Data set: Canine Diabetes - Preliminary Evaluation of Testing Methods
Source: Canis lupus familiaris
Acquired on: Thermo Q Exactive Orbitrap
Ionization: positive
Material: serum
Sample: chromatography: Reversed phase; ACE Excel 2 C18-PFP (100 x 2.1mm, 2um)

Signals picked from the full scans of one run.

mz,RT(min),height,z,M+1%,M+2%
353.2182,16.95,9.6e4,-,-,-
212.1178,16.95,8.4e4,-,-,-
92.5031,16.97,2.8e5,-,-,-
118.0279,16.97,2.6e5,-,-,-
248.1699,16.97,2.0e5,-,-,-
102.0657,16.97,1.9e5,-,-,-
93.5030,16.97,1.1e5,-,-,-
105.9534,16.97,1.0e5,-,-,-
134.5295,16.98,4.0e5,-,-,-
104.1068,16.98,1.1e5,-,-,-
102.0911,16.98,1.1e5,-,-,-
181.0141,16.99,2.7e5,-,-,-
145.9852,16.99,2.3e5,-,-,-
152.0464,16.99,1.6e5,-,-,-
71.0604,16.99,1.5e5,-,-,-
429.3717,16.99,1.5e5,-,-,-
72.0808,16.99,1.1e5,-,-,-
74.0964,16.99,9.5e4,-,-,-
431.3855,16.99,9.2e4,-,-,-
167.9983,16.99,8.1e4,-,-,-
74.0600,17.02,6.7e5,-,-,-
85.0759,17.02,1.9e5,-,-,-
150.1025,17.02,1.5e5,-,-,-
83.0801,17.02,1.4e5,-,-,-
76.0393,17.02,1.3e5,-,-,-
83.0393,17.02,1.2e5,-,-,-
148.0866,17.03,1.0e6,-,-,-
166.0972,17.03,8.6e5,-,-,-
123.0552,17.03,8.2e5,-,-,-
152.0817,17.03,5.5e5,-,-,-
138.1023,17.03,3.9e5,-,-,-
154.0973,17.03,3.9e5,-,-,-
200.0925,17.03,3.3e5,-,-,-
84.0443,17.03,3.3e5,-,-,-
175.0980,17.03,2.7e5,-,-,-
114.0681,17.03,2.6e5,-,-,-
181.1078,17.03,2.4e5,-,-,-
135.0666,17.03,2.2e5,-,-,-
147.0663,17.03,2.0e5,-,-,-
80.0495,17.03,1.9e5,-,-,-
